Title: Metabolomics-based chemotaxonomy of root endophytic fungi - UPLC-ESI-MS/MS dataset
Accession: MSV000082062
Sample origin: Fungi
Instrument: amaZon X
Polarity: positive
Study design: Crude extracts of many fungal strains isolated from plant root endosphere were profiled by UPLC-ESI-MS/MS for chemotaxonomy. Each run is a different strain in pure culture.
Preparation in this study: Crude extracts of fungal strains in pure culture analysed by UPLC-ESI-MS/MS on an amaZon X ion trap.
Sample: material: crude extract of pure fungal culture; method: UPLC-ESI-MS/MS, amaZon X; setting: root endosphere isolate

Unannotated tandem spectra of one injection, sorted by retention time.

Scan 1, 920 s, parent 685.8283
<peaks>
1. 196.1155 : 182
2. 207.2094 : 144
3. 260.2404 : 242
4. 275.0217 : 170
5. 320.9908 : 191
6. 503.2704 : 110
7. 551.9281 : 153
8. 552.2316 : 999
9. 552.7603 : 234
10. 557.3361 : 282
11. 573.0222 : 200
12. 577.2172 : 100
13. 587.1465 : 187
14. 617.8350 : 413
15. 618.8970 : 142
16. 619.0874 : 117
17. 623.7720 : 249
18. 639.9905 : 600
19. 640.2139 : 739
20. 640.3851 : 901
21. 640.8999 : 416
22. 641.2407 : 542
23. 645.9548 : 120
24. 663.4318 : 440
25. 667.1779 : 149
26. 668.2100 : 207
27. 672.6783 : 974
28. 684.3260 : 690
</peaks>

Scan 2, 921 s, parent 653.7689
<peaks>
1. 236.0531 : 132
2. 239.1778 : 202
3. 251.1179 : 157
4. 252.2238 : 180
5. 259.0246 : 321
6. 279.2122 : 162
7. 335.0858 : 175
8. 365.1214 : 117
9. 383.1493 : 205
10. 403.3655 : 180
11. 515.2753 : 660
12. 515.4628 : 264
13. 515.7150 : 208
14. 516.1184 : 209
15. 516.2762 : 195
16. 517.2490 : 119
17. 527.2930 : 147
18. 532.1779 : 142
19. 533.1985 : 999
20. 534.0900 : 201
21. 535.2111 : 209
22. 592.3657 : 122
23. 607.5121 : 225
24. 625.3660 : 171
25. 635.0109 : 330
26. 635.3809 : 627
27. 636.1519 : 265
28. 637.3148 : 180
</peaks>

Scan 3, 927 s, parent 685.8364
<peaks>
1. 196.0942 : 137
2. 271.8971 : 92
3. 445.2396 : 86
4. 517.8646 : 57
5. 556.3364 : 469
6. 572.2722 : 164
7. 607.1775 : 184
8. 619.2758 : 595
9. 640.2511 : 999
10. 641.1157 : 276
11. 642.2704 : 100
12. 669.5549 : 81
13. 671.2092 : 253
</peaks>

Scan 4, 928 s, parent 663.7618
<peaks>
1. 495.2495 : 112
2. 496.2652 : 54
3. 549.2852 : 43
4. 551.2830 : 671
5. 552.3093 : 249
6. 553.2085 : 29
7. 606.4695 : 23
8. 607.3258 : 999
9. 608.2814 : 370
10. 609.2495 : 52
</peaks>

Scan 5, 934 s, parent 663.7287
<peaks>
1. 336.1545 : 50
2. 449.2523 : 26
3. 450.2807 : 22
4. 495.3264 : 133
5. 496.2401 : 57
6. 549.2938 : 158
7. 550.3442 : 71
8. 551.2894 : 740
9. 552.2837 : 223
10. 607.3160 : 999
11. 608.3016 : 374
12. 609.2849 : 28
</peaks>

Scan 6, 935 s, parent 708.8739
<peaks>
1. 607.3463 : 240
2. 608.3341 : 92
3. 609.3514 : 31
4. 663.3835 : 999
5. 664.3891 : 426
6. 665.4158 : 65
</peaks>

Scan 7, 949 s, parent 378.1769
<peaks>
1. 147.1695 : 133
2. 157.0979 : 505
3. 159.1191 : 634
4. 171.0876 : 532
5. 183.1146 : 145
6. 185.1579 : 203
7. 197.1420 : 417
8. 199.0910 : 171
9. 201.1872 : 120
10. 211.1775 : 216
11. 213.1718 : 234
12. 225.1768 : 132
13. 227.0804 : 131
14. 239.1423 : 172
15. 241.1616 : 152
16. 251.1772 : 586
17. 252.2200 : 138
18. 253.1923 : 767
19. 267.1320 : 129
20. 269.2189 : 127
21. 281.2078 : 143
22. 283.2357 : 163
23. 293.2186 : 999
24. 294.2231 : 272
25. 295.2036 : 504
26. 307.1586 : 165
27. 309.2073 : 414
28. 323.2260 : 196
</peaks>

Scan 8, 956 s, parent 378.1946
<peaks>
1. 142.0608 : 119
2. 145.0753 : 109
3. 155.1019 : 121
4. 157.0936 : 646
5. 159.1186 : 999
6. 171.1342 : 675
7. 172.1097 : 128
8. 183.0684 : 228
9. 185.1205 : 238
10. 195.0917 : 140
11. 197.0922 : 358
12. 199.1114 : 165
13. 211.0741 : 184
14. 223.1323 : 163
15. 225.1590 : 205
16. 251.1302 : 564
17. 252.1078 : 146
18. 253.1726 : 780
19. 267.0937 : 127
20. 281.2888 : 138
21. 283.1924 : 230
22. 293.1777 : 919
23. 294.1697 : 218
24. 295.1644 : 145
25. 297.2478 : 130
26. 307.2031 : 253
27. 308.2226 : 123
28. 309.2325 : 253
</peaks>

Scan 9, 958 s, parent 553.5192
<peaks>
1. 157.1429 : 30
2. 229.1134 : 78
3. 283.2678 : 39
4. 284.2606 : 36
5. 311.3428 : 126
6. 312.2568 : 52
7. 313.1884 : 720
8. 314.1756 : 129
9. 315.1366 : 47
10. 327.1474 : 180
11. 363.3116 : 45
12. 369.1995 : 29
13. 375.3032 : 35
14. 397.2247 : 222
15. 398.3146 : 95
16. 420.2429 : 30
17. 425.1380 : 32
18. 491.3801 : 34
19. 507.1723 : 69
20. 513.0328 : 33
21. 520.3688 : 37
22. 531.6107 : 53
23. 533.3751 : 46
24. 534.4449 : 66
25. 535.4155 : 90
26. 536.4545 : 59
27. 545.5900 : 28
28. 551.4028 : 999
</peaks>

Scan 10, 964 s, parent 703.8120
<peaks>
1. 232.1413 : 61
2. 285.0166 : 133
3. 364.2232 : 126
4. 365.1441 : 111
5. 389.1774 : 696
6. 390.0409 : 86
7. 390.2312 : 93
8. 393.0846 : 58
9. 419.1529 : 758
10. 421.1671 : 62
11. 424.2717 : 70
12. 437.0223 : 58
13. 483.2728 : 74
14. 534.2425 : 100
15. 539.2618 : 60
16. 567.7720 : 68
17. 569.3142 : 999
18. 570.3733 : 282
19. 591.2499 : 224
20. 601.0222 : 92
21. 634.3035 : 58
22. 645.4908 : 59
23. 656.3964 : 99
24. 673.3065 : 152
25. 685.3824 : 454
26. 686.4131 : 215
27. 687.3444 : 119
28. 687.9297 : 84
</peaks>

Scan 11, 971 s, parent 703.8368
<peaks>
1. 232.2030 : 58
2. 250.1779 : 61
3. 350.1637 : 67
4. 364.1695 : 895
5. 365.1622 : 145
6. 378.7130 : 59
7. 389.1757 : 250
8. 419.1582 : 242
9. 434.3828 : 53
10. 477.2721 : 318
11. 478.2430 : 146
12. 533.6835 : 72
13. 562.4403 : 75
14. 569.3051 : 300
15. 570.2786 : 78
16. 591.2838 : 999
17. 592.3167 : 200
18. 593.3214 : 49
19. 603.5870 : 77
20. 656.2570 : 51
21. 660.2190 : 64
22. 663.3177 : 51
23. 669.3044 : 70
24. 673.3806 : 83
25. 685.3866 : 188
26. 686.4266 : 155
27. 697.3337 : 91
28. 701.5005 : 378
</peaks>

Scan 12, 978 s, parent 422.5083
<peaks>
1. 134.0979 : 416
2. 135.1028 : 40
3. 148.1330 : 102
4. 176.1425 : 27
5. 194.0901 : 34
6. 195.1024 : 91
7. 196.1594 : 26
8. 252.1573 : 41
9. 260.2501 : 75
10. 274.2516 : 98
11. 275.2751 : 39
12. 280.1526 : 36
13. 294.1411 : 33
14. 296.2422 : 97
15. 322.2450 : 67
16. 323.2042 : 26
17. 335.3188 : 28
18. 336.2596 : 999
19. 337.2629 : 447
20. 338.2505 : 146
21. 350.2441 : 99
22. 351.2534 : 44
23. 364.2541 : 32
24. 376.8696 : 26
25. 377.1787 : 45
26. 378.2590 : 29
27. 406.3126 : 28
28. 420.3497 : 32
</peaks>

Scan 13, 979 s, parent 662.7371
<peaks>
1. 218.1165 : 73
2. 236.0767 : 23
3. 336.1749 : 480
4. 337.1246 : 121
5. 338.1333 : 31
6. 354.1349 : 95
7. 355.1965 : 23
8. 449.2257 : 214
9. 450.2656 : 63
10. 467.2528 : 23
11. 495.2563 : 62
12. 549.2622 : 999
13. 550.2506 : 294
14. 551.2559 : 261
15. 552.2751 : 69
16. 607.2971 : 251
17. 608.3040 : 53
18. 642.5171 : 27
</peaks>

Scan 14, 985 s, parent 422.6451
<peaks>
1. 118.1080 : 23
2. 134.1323 : 609
3. 135.0936 : 31
4. 148.0964 : 163
5. 196.1421 : 21
6. 211.0777 : 24
7. 238.1026 : 37
8. 239.2010 : 23
9. 252.1858 : 23
10. 260.1958 : 22
11. 296.2331 : 170
12. 297.3127 : 27
13. 322.2897 : 108
14. 323.2121 : 27
15. 335.1443 : 22
16. 336.2811 : 999
17. 337.2587 : 599
18. 338.2659 : 54
19. 350.2559 : 70
20. 351.2864 : 22
21. 377.0605 : 25
</peaks>

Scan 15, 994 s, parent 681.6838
<peaks>
1. 267.1603 : 759
2. 268.1059 : 126
3. 315.3506 : 95
4. 369.1469 : 104
5. 397.1082 : 105
6. 415.1253 : 117
7. 511.1467 : 94
8. 513.3279 : 103
9. 543.3338 : 176
10. 545.2894 : 170
11. 561.2848 : 291
12. 562.3099 : 102
13. 565.9594 : 102
14. 567.2598 : 118
15. 570.3121 : 123
16. 597.1732 : 122
17. 603.3428 : 109
18. 611.2797 : 114
19. 623.3974 : 108
20. 636.1898 : 110
21. 646.3964 : 97
22. 648.4423 : 93
23. 661.3353 : 157
24. 661.6329 : 93
25. 663.3018 : 366
26. 664.1504 : 112
27. 664.4346 : 133
28. 679.4692 : 999
</peaks>

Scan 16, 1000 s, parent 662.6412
<peaks>
1. 218.1607 : 72
2. 236.1322 : 21
3. 336.1524 : 547
4. 337.1459 : 95
5. 338.1879 : 23
6. 354.1624 : 86
7. 405.3516 : 20
8. 449.2391 : 207
9. 450.2799 : 88
10. 451.2517 : 21
11. 489.3181 : 21
12. 495.0800 : 20
13. 549.2518 : 999
14. 550.2277 : 319
15. 551.2032 : 174
16. 552.2351 : 32
17. 607.3008 : 232
18. 608.3132 : 39
19. 617.2316 : 21
</peaks>

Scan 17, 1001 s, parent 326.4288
<peaks>
1. 159.0493 : 24
2. 186.2210 : 999
3. 281.2018 : 23
4. 283.3168 : 22
</peaks>

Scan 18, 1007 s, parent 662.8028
<peaks>
1. 218.1855 : 55
2. 336.1336 : 633
3. 337.1588 : 153
4. 338.2031 : 23
5. 354.1575 : 115
6. 449.2189 : 217
7. 450.2854 : 61
8. 467.2299 : 35
9. 481.2430 : 22
10. 495.1195 : 21
11. 496.3019 : 30
12. 521.3376 : 57
13. 549.2458 : 999
14. 550.2395 : 326
15. 551.2502 : 184
16. 552.3248 : 85
17. 607.2588 : 234
18. 608.3411 : 62
</peaks>

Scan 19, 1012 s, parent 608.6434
<peaks>
1. 228.2043 : 170
2. 265.9602 : 159
3. 268.9378 : 344
4. 324.0877 : 117
5. 339.2003 : 172
6. 354.9547 : 587
7. 381.3969 : 163
8. 422.8654 : 127
9. 433.2101 : 110
10. 448.3424 : 295
11. 451.4280 : 223
12. 462.5531 : 181
13. 463.1165 : 206
14. 484.5219 : 124
15. 495.4593 : 350
16. 519.4282 : 432
17. 525.0222 : 130
18. 545.1162 : 118
19. 547.4908 : 145
20. 551.0841 : 116
21. 551.3878 : 137
22. 552.2294 : 109
23. 564.3574 : 181
24. 566.4905 : 114
25. 571.2719 : 140
26. 578.3030 : 185
27. 589.2407 : 212
28. 606.4929 : 999
</peaks>

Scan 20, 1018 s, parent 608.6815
<peaks>
1. 240.9906 : 181
2. 269.0064 : 316
3. 270.2735 : 164
4. 279.0218 : 179
5. 325.1032 : 288
6. 327.1964 : 360
7. 339.2264 : 241
8. 354.9437 : 999
9. 394.8656 : 250
10. 407.1157 : 230
11. 434.9646 : 211
12. 463.2767 : 240
13. 475.2405 : 191
14. 480.1780 : 222
15. 495.3206 : 245
16. 529.6157 : 164
17. 537.5070 : 408
18. 542.2632 : 181
19. 545.4266 : 515
20. 547.3976 : 524
21. 551.1768 : 392
22. 562.4954 : 270
23. 569.1800 : 190
24. 572.3199 : 330
25. 579.2105 : 169
26. 586.9411 : 339
27. 589.2347 : 214
28. 606.4399 : 198
</peaks>

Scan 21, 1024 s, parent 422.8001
<peaks>
1. 134.1541 : 97
2. 148.0905 : 133
3. 162.1763 : 29
4. 176.1129 : 25
5. 177.0964 : 23
6. 195.0566 : 266
7. 196.0621 : 55
8. 239.1111 : 70
9. 296.1536 : 30
10. 309.1628 : 24
11. 322.2660 : 138
12. 323.2554 : 37
13. 336.2420 : 999
14. 337.2610 : 292
15. 338.2689 : 55
16. 350.2542 : 85
17. 351.2867 : 110
18. 352.2624 : 27
19. 363.3487 : 27
20. 364.2679 : 49
21. 365.1843 : 22
22. 376.2820 : 38
23. 376.9145 : 72
24. 377.2618 : 258
25. 378.1995 : 46
26. 404.3073 : 24
27. 405.2953 : 36
28. 421.2726 : 36
</peaks>

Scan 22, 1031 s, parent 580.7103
<peaks>
1. 284.2713 : 116
2. 285.3387 : 35
3. 296.3465 : 999
4. 297.3042 : 201
5. 301.0065 : 28
6. 305.2072 : 30
7. 314.2856 : 258
8. 315.3641 : 69
9. 536.0193 : 26
10. 562.5544 : 854
11. 563.5730 : 490
12. 564.5001 : 76
</peaks>

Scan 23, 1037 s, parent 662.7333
<peaks>
1. 218.0944 : 45
2. 219.1380 : 27
3. 236.1079 : 21
4. 336.1646 : 555
5. 337.1245 : 101
6. 338.1211 : 40
7. 354.1221 : 63
8. 355.1547 : 23
9. 449.2697 : 248
10. 450.1868 : 70
11. 495.2506 : 97
12. 496.1810 : 27
13. 549.2349 : 999
14. 550.2369 : 292
15. 551.2460 : 247
16. 552.2963 : 66
17. 607.3522 : 309
18. 608.3522 : 82
19. 643.4548 : 21
</peaks>

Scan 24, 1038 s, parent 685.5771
<peaks>
1. 196.0954 : 85
2. 355.1085 : 28
3. 375.3323 : 22
4. 427.2895 : 59
5. 429.0707 : 22
6. 460.1470 : 21
7. 480.1521 : 23
8. 509.3355 : 25
9. 513.3419 : 23
10. 515.3841 : 33
11. 527.2507 : 22
12. 553.2412 : 29
13. 598.0521 : 22
14. 612.0242 : 27
15. 613.4536 : 22
16. 640.2912 : 999
17. 641.2844 : 530
18. 642.3165 : 40
19. 663.7437 : 29
20. 665.3253 : 30
21. 667.3642 : 33
22. 667.9530 : 47
23. 668.3200 : 23
24. 669.4672 : 36
25. 678.6468 : 26
26. 683.3681 : 183
27. 683.5723 : 29
28. 683.8951 : 22
</peaks>

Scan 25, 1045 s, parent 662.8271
<peaks>
1. 218.1897 : 54
2. 336.1703 : 569
3. 337.1270 : 125
4. 354.1871 : 65
5. 355.1060 : 22
6. 449.2376 : 288
7. 450.1988 : 81
8. 451.2045 : 22
9. 495.2435 : 81
10. 549.2731 : 999
11. 550.2615 : 326
12. 551.2748 : 283
13. 552.3059 : 109
14. 607.3158 : 493
15. 608.2904 : 87
16. 660.4193 : 22
</peaks>

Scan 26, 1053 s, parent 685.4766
<peaks>
1. 196.1277 : 116
2. 355.0145 : 144
3. 356.0804 : 77
4. 357.0157 : 58
5. 386.7150 : 47
6. 427.3416 : 53
7. 429.0278 : 746
8. 430.0225 : 184
9. 430.9708 : 236
10. 432.0555 : 73
11. 538.2728 : 69
12. 612.2933 : 74
13. 634.4918 : 55
14. 640.3102 : 999
15. 641.2960 : 536
16. 642.2863 : 45
17. 644.3226 : 44
18. 645.2407 : 51
19. 655.5123 : 54
20. 665.1292 : 61
21. 666.2323 : 77
22. 668.1703 : 59
23. 669.3397 : 53
24. 675.7303 : 83
25. 683.0557 : 59
26. 683.3574 : 193
27. 683.5439 : 63
28. 685.4791 : 71
</peaks>

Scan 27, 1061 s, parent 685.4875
<peaks>
1. 196.1294 : 128
2. 269.0064 : 58
3. 324.9542 : 50
4. 344.0659 : 47
5. 355.0586 : 282
6. 356.0653 : 144
7. 359.9677 : 67
8. 363.8460 : 61
9. 429.0138 : 999
10. 430.0411 : 561
11. 431.0353 : 195
12. 445.2185 : 94
13. 495.2267 : 48
14. 616.1692 : 60
15. 637.5334 : 75
16. 640.3101 : 968
17. 641.2924 : 195
18. 643.3903 : 63
19. 643.9992 : 81
20. 661.4216 : 60
21. 662.8763 : 54
22. 663.4876 : 89
23. 665.7857 : 50
24. 666.6392 : 64
25. 668.1815 : 57
26. 668.5374 : 61
27. 683.4028 : 185
28. 683.7149 : 59
</peaks>

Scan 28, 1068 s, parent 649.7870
<peaks>
1. 296.3210 : 999
2. 297.3087 : 208
3. 308.3062 : 50
4. 324.3706 : 214
5. 326.3754 : 135
6. 327.3800 : 43
7. 353.3452 : 115
8. 385.2041 : 50
9. 441.3192 : 117
10. 442.2426 : 93
11. 443.2760 : 39
12. 483.2058 : 48
13. 497.2117 : 31
14. 535.2440 : 26
15. 548.7407 : 27
16. 550.6090 : 42
17. 591.2585 : 45
18. 592.3007 : 73
19. 609.2833 : 27
20. 628.6396 : 33
21. 630.0626 : 35
22. 630.8297 : 32
23. 631.4814 : 84
24. 633.3013 : 33
25. 642.4567 : 64
26. 643.8969 : 35
27. 647.4772 : 47
28. 648.2688 : 159
</peaks>

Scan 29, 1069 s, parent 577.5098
<peaks>
1. 239.1296 : 347
2. 265.2310 : 386
3. 276.3143 : 186
4. 348.4279 : 178
5. 354.0308 : 215
6. 393.1776 : 186
7. 491.2646 : 216
8. 530.6122 : 214
9. 532.5083 : 232
10. 534.3958 : 260
11. 535.7401 : 455
12. 536.2819 : 200
13. 536.7637 : 260
14. 552.5699 : 188
15. 554.4159 : 314
16. 554.7178 : 335
17. 555.4254 : 195
18. 556.1167 : 197
19. 557.0934 : 270
20. 557.3248 : 199
21. 557.8953 : 303
22. 558.4527 : 999
23. 559.4902 : 301
24. 560.4844 : 247
25. 561.4657 : 188
26. 567.2787 : 174
27. 568.0263 : 207
28. 575.3703 : 973
</peaks>

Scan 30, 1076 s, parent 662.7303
<peaks>
1. 218.1058 : 81
2. 219.1010 : 32
3. 236.0875 : 41
4. 336.1732 : 728
5. 337.1728 : 122
6. 354.1661 : 96
7. 435.3127 : 28
8. 449.2076 : 212
9. 450.2211 : 70
10. 467.2852 : 41
11. 495.2243 : 118
12. 496.2348 : 52
13. 549.2773 : 999
14. 550.2388 : 337
15. 551.2704 : 515
16. 552.2211 : 98
17. 559.4281 : 21
18. 562.2974 : 25
19. 607.2750 : 611
20. 608.2676 : 115
21. 620.6424 : 28
22. 640.7049 : 24
23. 642.6628 : 25
24. 643.5860 : 26
25. 644.0839 : 20
</peaks>

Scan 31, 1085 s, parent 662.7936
<peaks>
1. 218.1365 : 71
2. 236.0544 : 48
3. 336.1660 : 648
4. 337.1562 : 169
5. 338.0619 : 44
6. 354.1533 : 67
7. 354.3538 : 26
8. 449.2352 : 254
9. 450.2509 : 116
10. 495.2530 : 131
11. 549.2538 : 999
12. 550.2690 : 476
13. 551.2808 : 506
14. 552.2712 : 126
15. 580.2629 : 26
16. 603.7996 : 31
17. 607.3250 : 733
18. 608.2903 : 184
19. 609.3389 : 24
20. 610.9475 : 25
21. 618.2795 : 26
22. 638.1086 : 36
23. 639.9222 : 27
24. 643.5573 : 30
25. 645.3952 : 27
26. 647.4120 : 129
27. 648.4181 : 37
28. 649.5017 : 31
</peaks>

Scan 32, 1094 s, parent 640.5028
<peaks>
1. 186.0568 : 50
2. 196.1288 : 999
3. 214.1067 : 357
4. 215.1837 : 65
5. 314.1219 : 59
6. 427.1875 : 302
7. 509.7514 : 83
8. 527.3079 : 368
9. 528.1283 : 113
10. 528.3531 : 60
11. 540.6902 : 109
12. 542.1014 : 58
13. 542.6510 : 159
14. 558.6333 : 52
15. 589.1477 : 76
16. 592.6714 : 112
17. 593.2954 : 56
18. 593.7157 : 405
19. 594.6605 : 147
20. 595.5119 : 86
21. 595.7094 : 53
22. 600.6533 : 48
23. 601.3354 : 54
24. 612.1317 : 139
25. 615.5554 : 77
26. 617.1826 : 48
27. 617.5490 : 57
28. 623.9976 : 60
</peaks>

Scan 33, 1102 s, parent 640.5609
<peaks>
1. 186.0464 : 76
2. 196.0964 : 999
3. 197.0690 : 129
4. 214.1334 : 280
5. 214.9843 : 53
6. 361.8835 : 50
7. 427.2326 : 260
8. 428.1719 : 81
9. 445.1324 : 58
10. 509.7349 : 45
11. 513.7719 : 46
12. 527.1957 : 217
13. 528.3026 : 107
14. 539.6515 : 61
15. 540.7695 : 71
16. 542.6944 : 163
17. 574.4760 : 91
18. 578.7867 : 48
19. 580.4541 : 48
20. 585.6515 : 48
21. 593.1365 : 97
22. 593.6985 : 756
23. 594.7239 : 202
24. 595.7571 : 80
25. 597.4447 : 59
26. 609.4603 : 74
27. 612.2353 : 150
28. 624.3589 : 51
</peaks>

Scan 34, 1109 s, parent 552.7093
<peaks>
1. 359.8416 : 83
2. 361.9117 : 999
3. 362.8692 : 120
4. 455.1855 : 43
5. 471.6800 : 101
6. 472.2634 : 43
7. 473.2380 : 45
8. 474.9890 : 53
9. 475.5659 : 42
10. 476.4974 : 51
11. 488.9801 : 44
12. 489.5735 : 47
13. 490.7716 : 101
14. 491.1908 : 102
15. 491.4132 : 49
16. 491.9773 : 174
17. 492.3029 : 107
18. 493.0551 : 151
19. 493.7875 : 117
20. 494.1232 : 47
21. 494.8619 : 73
22. 496.1424 : 43
23. 496.9902 : 41
24. 504.8127 : 53
25. 522.4558 : 49
26. 522.9362 : 72
27. 523.4449 : 115
28. 523.6979 : 58
</peaks>

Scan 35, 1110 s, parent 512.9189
<peaks>
1. 435.2002 : 451
2. 455.1642 : 805
3. 471.6629 : 768
4. 473.3769 : 413
5. 476.1734 : 468
6. 484.6512 : 446
7. 484.9844 : 464
8. 485.3843 : 533
9. 485.7161 : 770
10. 486.0263 : 658
11. 486.5195 : 507
12. 490.1108 : 531
13. 490.5441 : 791
14. 491.2919 : 689
15. 491.5754 : 483
16. 491.9444 : 999
17. 492.3607 : 780
18. 492.6908 : 533
19. 494.1221 : 923
20. 494.8283 : 773
21. 495.0622 : 566
22. 495.2373 : 502
23. 495.8325 : 459
24. 502.7663 : 461
25. 504.1445 : 590
26. 504.4042 : 431
27. 504.8511 : 652
28. 506.4662 : 642
</peaks>

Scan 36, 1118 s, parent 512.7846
<peaks>
1. 392.1173 : 530
2. 437.2294 : 459
3. 438.2443 : 446
4. 455.1940 : 575
5. 473.0728 : 472
6. 473.6823 : 499
7. 474.2911 : 425
8. 477.7045 : 415
9. 484.7149 : 861
10. 486.1634 : 411
11. 486.8379 : 490
12. 487.9487 : 452
13. 488.3836 : 560
14. 489.1813 : 630
15. 491.0604 : 643
16. 491.4116 : 925
17. 491.8685 : 855
18. 492.3621 : 549
19. 492.8538 : 999
20. 493.8907 : 775
21. 494.2925 : 777
22. 494.6876 : 615
23. 495.0681 : 451
24. 495.7306 : 571
25. 506.7817 : 702
26. 507.4228 : 413
27. 509.5215 : 530
28. 510.2845 : 481
</peaks>

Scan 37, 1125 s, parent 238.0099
<peaks>
1. 118.0789 : 37
2. 121.1578 : 30
3. 190.9977 : 46
4. 206.0634 : 999
5. 207.0651 : 46
6. 208.0860 : 25
7. 208.8478 : 31
8. 213.8889 : 67
9. 217.9698 : 126
10. 218.8882 : 70
11. 219.8480 : 24
12. 235.9140 : 216
</peaks>

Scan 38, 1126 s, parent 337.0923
<peaks>
1. 143.0638 : 245
2. 189.0167 : 641
3. 190.0225 : 36
4. 193.0651 : 41
5. 203.0318 : 39
6. 205.0930 : 999
7. 206.1274 : 86
8. 221.0724 : 182
9. 231.0425 : 300
10. 236.0151 : 66
11. 249.0724 : 315
12. 256.7661 : 22
13. 260.9595 : 21
14. 266.0714 : 102
15. 267.0352 : 761
16. 268.1196 : 48
17. 273.8907 : 38
18. 275.8748 : 22
19. 291.8375 : 69
20. 292.8787 : 22
21. 293.7830 : 70
22. 294.7047 : 47
23. 307.9465 : 35
24. 319.2101 : 58
25. 321.1780 : 21
</peaks>

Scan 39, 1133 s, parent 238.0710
<peaks>
1. 118.1102 : 48
2. 206.0549 : 999
3. 207.0370 : 79
4. 213.8370 : 33
5. 217.9420 : 174
6. 218.9645 : 41
7. 220.9546 : 21
8. 235.9252 : 141
9. 236.2078 : 24
</peaks>

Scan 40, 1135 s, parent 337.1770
<peaks>
1. 115.1275 : 24
2. 143.0815 : 225
3. 189.0267 : 557
4. 190.0528 : 51
5. 193.0733 : 39
6. 203.0865 : 38
7. 205.0735 : 999
8. 206.0889 : 121
9. 221.0984 : 116
10. 231.0385 : 187
11. 232.0844 : 25
12. 249.0356 : 298
13. 250.0031 : 32
14. 252.0958 : 20
15. 266.0119 : 36
16. 267.0530 : 808
17. 268.0961 : 62
18. 275.8217 : 25
19. 291.8633 : 34
20. 293.7898 : 85
21. 319.1253 : 23
22. 321.2487 : 20
</peaks>

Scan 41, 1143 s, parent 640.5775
<peaks>
1. 186.1342 : 46
2. 196.0694 : 999
3. 197.0264 : 44
4. 197.2425 : 43
5. 214.1166 : 521
6. 215.1498 : 48
7. 332.2101 : 44
8. 345.1815 : 70
9. 398.9437 : 25
10. 417.3342 : 69
11. 427.1929 : 125
12. 427.3621 : 23
13. 445.0455 : 32
14. 499.2411 : 20
15. 527.2855 : 292
16. 528.1747 : 69
17. 528.4278 : 71
18. 571.8665 : 22
19. 573.6157 : 22
20. 593.6404 : 31
21. 595.0540 : 67
22. 609.2097 : 30
23. 611.6569 : 65
24. 612.2463 : 231
25. 615.7202 : 39
26. 617.9595 : 34
27. 621.4599 : 28
</peaks>

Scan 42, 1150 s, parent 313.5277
<peaks>
1. 103.1184 : 494
2. 109.0732 : 899
3. 125.1517 : 141
4. 126.9287 : 250
5. 147.0522 : 159
6. 151.0126 : 360
7. 153.0840 : 360
8. 187.0845 : 231
9. 206.2091 : 366
10. 220.9299 : 266
11. 227.1469 : 227
12. 235.2720 : 225
13. 239.1436 : 432
14. 240.1784 : 289
15. 243.0219 : 143
16. 248.2405 : 190
17. 257.1979 : 999
18. 258.1700 : 327
19. 259.1467 : 185
20. 279.0843 : 230
21. 289.8654 : 251
22. 294.0527 : 179
23. 294.7407 : 215
24. 295.8340 : 192
25. 296.3170 : 722
26. 296.9593 : 441
27. 300.8999 : 153
28. 311.7714 : 266
</peaks>

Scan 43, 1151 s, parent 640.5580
<peaks>
1. 181.1649 : 34
2. 196.1107 : 999
3. 197.0817 : 152
4. 197.1938 : 34
5. 214.0817 : 451
6. 214.1550 : 74
7. 215.0717 : 59
8. 398.9597 : 102
9. 427.2028 : 258
10. 428.1820 : 106
11. 444.8034 : 30
12. 445.0476 : 51
13. 527.2902 : 289
14. 528.2956 : 43
15. 566.5531 : 48
16. 567.6365 : 91
17. 570.5221 : 33
18. 578.2092 : 34
19. 580.7428 : 32
20. 582.1468 : 36
21. 593.7384 : 103
22. 600.3665 : 47
23. 609.9907 : 75
24. 612.2247 : 125
25. 613.2097 : 82
26. 613.9908 : 39
27. 623.3031 : 44
28. 631.6156 : 78
</peaks>

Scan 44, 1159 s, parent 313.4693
<peaks>
1. 109.1199 : 999
2. 136.8656 : 585
3. 145.1240 : 309
4. 150.9211 : 518
5. 153.1107 : 316
6. 165.1125 : 306
7. 201.1149 : 311
8. 239.1880 : 572
9. 258.2228 : 903
10. 270.9282 : 297
11. 277.1471 : 414
12. 280.1469 : 462
13. 283.8906 : 814
14. 285.7331 : 372
15. 286.8823 : 498
16. 290.8669 : 467
17. 293.9334 : 886
18. 295.2718 : 472
19. 296.0084 : 650
20. 296.2555 : 468
21. 296.7375 : 403
22. 297.0024 : 277
23. 298.8345 : 399
24. 299.7421 : 339
25. 301.8362 : 629
26. 302.7407 : 799
27. 303.8675 : 657
28. 310.1470 : 419
</peaks>

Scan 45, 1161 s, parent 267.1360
<peaks>
1. 109.1461 : 23
2. 115.1539 : 40
3. 135.0800 : 36
4. 143.0475 : 241
5. 179.9589 : 26
6. 183.1153 : 29
7. 189.0407 : 809
8. 190.0701 : 186
9. 203.0739 : 57
10. 205.0455 : 999
11. 205.9409 : 53
12. 206.1128 : 49
13. 207.0532 : 85
14. 210.9905 : 86
15. 219.1092 : 39
16. 219.9902 : 40
17. 221.0014 : 137
18. 222.1534 : 65
19. 223.1465 : 35
20. 245.8342 : 75
21. 247.1469 : 22
22. 248.0285 : 225
23. 249.1336 : 270
24. 250.2646 : 52
</peaks>
